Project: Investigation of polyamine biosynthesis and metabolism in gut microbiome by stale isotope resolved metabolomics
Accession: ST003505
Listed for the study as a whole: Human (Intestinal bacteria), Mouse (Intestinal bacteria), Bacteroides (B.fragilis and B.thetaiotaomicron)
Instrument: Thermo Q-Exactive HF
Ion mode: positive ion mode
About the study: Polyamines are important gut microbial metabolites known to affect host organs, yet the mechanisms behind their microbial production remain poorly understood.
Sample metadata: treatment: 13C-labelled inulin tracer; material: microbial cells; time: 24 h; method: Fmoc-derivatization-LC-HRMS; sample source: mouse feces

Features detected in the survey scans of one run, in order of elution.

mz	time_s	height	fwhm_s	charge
663.2800	410	6.4e5	7	-
682.2515	410	5.7e5	5	1
658.2628	411	3.2e6	6	1
85.0653	411	1.0e6	18	-
452.2173	411	2.4e6	10	-
131.1647	412	5.9e5	39	1
466.1967	413	3.2e6	7	1
104.0497	413	2.2e6	3	1
91.0394	413	1.6e6	1	-
212.1026	413	5.0e5	6	-
334.2945	413	1.0e6	5	1
270.1080	413	7.6e5	5	-
408.1911	413	1.7e6	6	-
362.3258	413	1.4e6	5	1
399.1544	413	6.6e5	5	1
381.1438	413	6.2e5	6	1
452.2531	413	6.0e5	5	-
186.2214	414	7.3e5	5	1
130.1189	414	6.1e5	5	-
123.0805	414	8.3e5	20	-
290.2685	414	2.4e6	5	1
130.1545	414	1.8e6	13	-
131.1560	414	8.9e5	31	-
444.1857	414	8.3e5	5	-
136.0214	415	2.0e6	9	-
559.0147	415	1.2e6	6	-
516.2070	415	7.1e5	5	1
114.0915	415	3.1e6	3	-
104.0497	415	2.8e6	4	-
265.0702	415	7.1e5	5	-
137.1322	416	1.0e6	7	-
399.1279	416	6.7e5	6	1
130.1990	416	6.2e5	4	-
850.3785	417	1.6e6	6	1
136.0214	418	1.8e6	3	-
130.1210	418	6.1e5	7	-
130.1220	418	5.1e5	3	-
525.2701	418	6.4e5	5	1
872.3602	418	6.1e5	6	-
258.1444	418	7.7e5	6	-
284.1234	418	5.0e5	5	-
115.1118	419	1.1e6	3	-
114.0915	419	3.1e6	4	-
80.0500	419	1.5e6	52	-
87.0445	419	1.4e6	4	-
482.2185	419	1.2e6	6	1
102.0916	419	8.0e5	36	-
104.0497	420	2.2e6	2	-
130.1987	420	6.1e5	5	-
458.1905	420	5.6e5	6	-
459.1940	420	5.0e5	5	-
87.0445	421	1.8e6	1	-
130.1224	421	5.9e5	5	-
460.1973	421	5.2e5	7	-
195.0802	421	1.7e6	7	1
502.1941	421	1.2e6	7	1
85.0653	421	1.1e6	28	-
238.0858	421	1.3e6	7	-
461.2004	421	5.4e5	5	1
104.0497	422	2.9e6	2	1
153.0908	422	2.4e6	7	-
91.0394	422	1.8e6	15	-
101.0964	422	1.7e6	11	-
95.0859	422	7.3e5	43	1
129.0910	422	5.9e5	9	-
81.0704	422	2.7e6	5	-
79.0548	422	1.9e6	22	-
83.0860	422	7.5e5	83	-
426.6994	422	6.3e5	7	-
521.1041	422	5.4e5	7	-
149.0959	423	1.4e6	7	1
372.2374	423	1.2e6	6	-
111.0806	423	1.1e6	8	-
130.1186	423	6.3e5	4	-
189.1119	423	3.3e6	6	1
377.1927	423	2.5e6	5	-
102.1280	423	2.2e6	48	-
130.1542	423	1.6e6	11	-
133.1010	423	1.5e6	7	-
731.3963	423	8.2e5	5	1
130.1998	423	5.9e5	1	-
393.1667	423	5.8e5	5	1
853.3940	423	5.5e5	5	-
150.0395	423	2.9e6	6	1
127.0754	423	1.0e6	7	-
284.1280	424	1.3e6	6	1
136.0214	424	1.9e6	2	-
401.2721	424	1.3e6	7	-
852.3909	424	1.0e6	6	-
125.0961	424	7.4e5	11	-
88.0398	424	6.7e5	6	-
130.1982	424	6.6e5	2	-
130.1546	424	1.5e6	5	-
174.0395	424	5.0e5	5	-
114.0915	425	2.9e6	5	-
87.0445	425	2.9e6	5	-
350.0992	425	8.0e5	5	-
437.1338	425	7.6e5	6	1
130.1225	425	5.8e5	8	-
153.1272	425	3.3e6	509	-
97.0651	425	6.3e5	73	-
81.0704	425	2.4e6	3	-
147.0803	425	1.7e6	7	1
103.0756	425	5.1e5	80	-
422.2067	426	1.6e6	7	1
158.0026	426	7.2e5	29	-
81.0704	427	2.2e6	1	-
101.0964	427	1.6e6	13	-
87.0445	427	3.0e6	3	-
149.0595	427	7.9e5	8	-
130.1987	427	6.2e5	4	-
130.1542	428	1.7e6	4	-
484.2071	428	1.6e6	6	1
389.1886	428	7.5e5	5	1
148.0424	428	5.6e5	4	-
87.0445	428	3.0e6	2	-
136.0214	428	1.9e6	11	-
102.0916	428	8.3e5	33	-
378.1135	428	7.7e5	7	1
400.1859	429	3.5e6	7	1
104.0497	429	2.6e6	3	-
130.1544	429	1.7e6	5	-
393.0840	429	8.5e5	6	-
249.0493	429	7.4e5	6	1
191.1639	429	5.1e5	9	-
358.1187	429	5.7e5	6	-
357.1155	430	7.1e5	5	-
134.0446	430	3.2e6	4	1
137.0546	430	2.0e6	6	1
359.1221	430	1.4e6	7	1
413.1974	430	1.2e6	6	1
130.2000	430	5.6e5	2	-
484.7140	430	5.3e5	5	-
356.1123	431	2.1e6	7	-
411.1907	431	2.1e6	5	-
434.2067	431	1.7e6	6	1
397.1750	431	1.6e6	10	-
181.0444	431	8.2e5	6	1
149.0595	431	7.9e5	4	-
123.1169	431	6.4e5	403	-
178.0344	431	1.3e6	7	-
131.1560	431	8.8e5	14	-
149.0447	431	6.0e5	39	-
373.1380	432	1.5e6	7	-
387.1542	432	1.3e6	7	1
87.0445	432	3.0e6	3	1
104.0497	432	2.8e6	3	-
102.0552	432	9.1e5	7	-
412.1945	432	6.4e5	6	-
392.1096	433	3.5e6	5	1
399.1818	433	2.1e6	5	-
374.1412	433	1.6e6	6	-
84.0449	433	1.4e6	6	-
115.1118	433	1.3e6	22	-
134.0631	433	1.0e6	7	-
375.1446	433	9.6e5	6	-
151.0703	433	9.6e5	6	-
153.0770	433	7.9e5	5	-
421.1636	433	7.4e5	5	1
203.0933	433	6.5e5	5	-
133.0598	433	6.4e5	5	-
408.0838	433	6.1e5	7	1
145.1221	433	5.4e5	101	-
419.1570	433	5.4e5	9	1
81.0704	433	2.6e6	6	-
326.1380	433	2.0e6	6	1
152.0736	433	1.5e6	6	-
178.0774	433	1.5e6	7	-
460.1246	433	6.0e5	6	-
398.1787	433	5.7e5	8	-
241.1330	433	1.4e6	7	1
415.1856	433	1.0e6	7	1
281.0409	433	1.0e6	6	-
196.0633	433	5.1e5	6	-
369.1437	434	1.4e6	5	1
286.2735	434	9.3e5	5	1
459.1212	434	2.3e6	5	-
130.1540	434	1.8e6	8	-
896.4172	434	1.2e6	5	1
266.1171	434	8.1e5	5	1
237.0535	434	7.9e5	5	-
448.7123	434	6.4e5	6	2
87.0445	435	3.4e6	3	-
481.1032	435	6.4e5	5	1
195.0801	435	9.4e5	7	1
491.0933	435	7.4e5	7	1
214.2525	435	5.9e5	8	1
918.3987	436	1.1e6	5	1
149.0595	436	6.6e5	5	-
416.1543	436	1.6e6	6	1
506.1124	436	5.5e5	7	-
89.0601	437	3.6e6	4	-
108.0527	437	1.1e6	66	-
130.1990	437	6.4e5	4	-
79.0548	437	1.7e6	3	-
91.0394	437	1.5e6	4	-
505.1090	437	1.8e6	7	-
130.1543	438	2.0e6	13	-
525.2336	438	1.3e6	6	1
569.2595	438	7.7e5	7	1
114.0915	438	3.1e6	15	-
205.1431	438	3.0e6	21	1
304.2840	438	1.6e6	6	-
247.0878	438	8.6e5	6	1
130.1189	438	6.5e5	3	1
104.0497	439	2.6e6	2	-
81.0704	440	2.4e6	7	-
316.2840	440	6.8e5	5	-
89.0601	440	3.4e6	2	-
149.0959	441	3.1e6	6	1
139.1115	441	1.8e6	6	-
185.1170	441	1.5e6	6	-
130.1548	441	2.1e6	4	-
193.0645	441	7.1e5	7	1
87.0445	442	2.7e6	7	-
131.0852	442	7.0e5	6	-
130.1989	442	6.0e5	5	-
121.1012	442	1.3e6	7	-
130.1544	443	1.9e6	12	-
163.0751	443	9.1e5	7	-
286.2735	443	1.4e6	5	-
343.2949	443	9.5e5	6	1
81.0704	443	2.4e6	2	-
115.1118	443	1.1e6	3	1
104.0497	444	2.2e6	2	1
91.0394	444	1.7e6	8	1
208.1693	444	1.0e6	6	1
180.1744	444	2.4e6	6	1
101.0964	444	1.6e6	8	-
226.1797	444	1.2e6	6	1
270.2535	444	5.8e5	5	1
364.1147	445	1.9e6	7	1
397.1751	445	1.3e6	6	-
130.1190	445	6.8e5	7	1
387.1907	445	6.6e5	6	1
448.2224	445	1.9e6	5	1
521.0862	445	1.0e6	14	1
104.0497	446	2.5e6	2	-
102.0552	446	1.0e6	4	-
388.1205	446	7.0e5	6	1
223.1147	446	6.1e5	7	1
130.1670	446	5.1e5	28	-
164.0551	446	3.1e6	6	1
298.1433	446	1.3e6	6	1
225.0542	446	6.6e5	6	1
150.0265	447	1.2e6	130	-
433.1726	447	1.1e6	5	1
131.1560	447	9.6e5	4	-
191.1298	447	7.4e5	6	1
192.1380	447	3.3e6	7	1
80.0500	447	1.3e6	2	-
128.0705	447	5.4e5	8	-
500.3785	447	5.2e5	8	1
91.0394	447	1.6e6	1	-
217.1092	447	1.2e6	5	-
102.0552	447	9.4e5	3	-
456.2487	447	7.4e5	7	1
189.1231	447	7.2e5	6	-
418.2142	447	5.3e5	5	-
417.2108	447	5.3e5	5	-
173.0918	447	5.1e5	6	-
81.0704	448	2.3e6	4	-
435.1793	448	1.3e6	5	-
215.1023	448	9.6e5	6	-
266.1171	448	1.1e6	6	1
458.2552	448	9.1e5	7	1
672.2992	448	7.0e5	6	1
136.0214	448	1.8e6	2	-
108.0527	448	8.4e5	2	-
651.3204	448	6.1e5	6	1
130.1547	449	1.6e6	1	-
80.0500	449	1.4e6	13	-
115.1118	449	1.1e6	17	-
130.1989	449	6.8e5	6	1
284.1277	450	1.5e6	6	1
106.0501	450	5.9e5	5	-
650.3172	450	1.6e6	6	-
130.1540	450	1.9e6	6	-
136.0214	450	1.8e6	3	-
272.2215	450	9.3e5	6	-
329.1852	450	5.5e5	6	1
395.1595	451	1.5e6	6	-
89.0601	451	3.5e6	2	-
193.1585	451	1.2e6	12	1
88.0761	451	7.1e5	48	-
130.1541	451	2.0e6	9	-
211.1689	451	8.4e5	11	-
175.1479	451	8.3e5	10	1
383.1593	451	5.0e5	5	1
79.0549	452	1.5e6	2	-
114.0915	452	3.1e6	6	-
130.1545	452	2.1e6	12	1
104.0497	452	1.9e6	3	-
130.1189	453	7.4e5	4	1
89.0601	453	3.4e6	2	-
159.0762	454	5.1e5	5	-
78.0191	454	2.8e6	1	-
81.0704	454	2.7e6	20	1
359.1358	454	1.1e6	3	1
338.1574	454	9.6e5	5	1
315.1332	455	1.2e6	3	-
130.1992	455	6.5e5	6	-
433.1422	455	5.7e5	4	-
194.0479	455	3.3e6	5	-
302.3048	455	1.6e6	6	1
438.0976	455	1.2e6	3	1
298.1068	455	8.4e5	5	1
542.1949	455	8.4e5	6	-
76.0399	455	5.4e5	3	-
733.1992	456	1.3e6	4	-
120.0291	456	1.1e6	5	-
130.1227	456	5.9e5	9	-
104.0497	456	3.0e6	3	1
91.0394	456	1.8e6	20	-
129.1274	456	8.9e5	66	-
177.0214	456	8.7e5	5	-
97.1015	456	6.4e5	155	-
101.0236	456	2.4e6	2	-
417.1190	457	1.3e6	4	-
395.0713	457	9.6e5	4	-
157.0969	458	1.8e6	7	-
115.0867	458	1.0e6	5	-
143.1429	458	1.3e6	406	-
91.9867	458	7.7e5	3	-
133.1244	458	6.1e5	4	-
159.1037	459	2.9e6	7	-
354.1886	459	1.7e6	5	-
180.0798	459	1.3e6	5	-
180.1011	459	1.3e6	2	-
179.0982	459	2.4e6	8	-
180.0817	459	1.3e6	7	-
258.2787	459	1.1e6	6	-
179.0652	459	7.5e5	4	-
179.1105	459	6.7e5	4	-
295.1153	459	6.6e5	6	-
178.8201	459	5.2e5	2	-
117.0376	460	1.4e6	6	1
388.1577	460	6.6e5	4	-
178.8212	460	5.5e5	2	-
728.2436	460	2.7e6	7	1
380.0999	460	9.6e5	10	-
89.0272	460	7.5e5	7	-
167.0852	460	6.8e5	7	-
294.1120	461	2.6e6	7	-
195.0800	461	2.5e6	7	-
482.2279	461	1.8e6	7	-
195.0996	461	1.2e6	4	-
176.0613	461	1.1e6	5	-
395.0714	461	9.3e5	10	-
552.6384	461	8.1e5	3	2
448.2223	461	6.8e5	6	-
177.0699	461	2.0e6	6	-
160.0238	461	1.3e6	8	-
611.2009	461	1.1e6	5	-
152.0614	461	7.1e5	6	-
447.3461	461	1.1e6	5	-
313.1257	462	3.6e6	8	-
181.0643	462	3.0e6	10	-
165.0696	462	2.9e6	7	1
387.1542	462	2.8e6	8	-
180.1013	462	2.5e6	6	-
468.2121	462	2.0e6	8	-
403.1760	462	7.1e5	5	-
180.0386	462	1.2e6	7	-
450.2379	462	9.6e5	5	-
91.9870	462	8.5e5	4	-
196.0834	462	6.3e5	6	-
409.1748	462	6.2e5	5	-
556.2642	462	5.5e5	4	-
469.2148	463	5.7e5	2	-
113.0962	463	7.2e5	24	-
295.2871	463	5.4e5	8	-
207.1225	464	9.4e5	7	-
588.1639	464	7.8e5	3	-
85.0653	464	1.1e6	9	-
189.1119	465	5.2e5	3	-
149.0959	465	5.1e5	3	-
79.0548	465	1.8e6	21	-
130.1538	465	1.8e6	5	-
130.1222	465	6.7e5	5	-
153.0908	465	5.5e5	11	-
225.0600	465	5.3e5	13	-
209.0958	465	1.9e6	5	1
253.0856	465	8.8e5	5	-
111.0806	465	5.8e5	10	-
171.1014	466	6.1e5	7	-
90.0554	466	2.3e6	4	-
137.0595	466	7.8e5	49	-
734.2025	466	5.5e5	6	-
131.1648	466	8.3e5	15	-
116.0527	467	1.9e6	11	-
733.1990	467	1.4e6	8	-
130.1980	467	6.7e5	2	-
130.1217	467	5.7e5	4	-
114.0915	468	3.0e6	13	-
143.1428	468	9.6e5	54	-
214.0893	468	1.4e6	584	-
115.1118	468	1.3e6	28	-
357.1799	468	5.4e5	5	-
224.0624	468	7.4e5	18	-
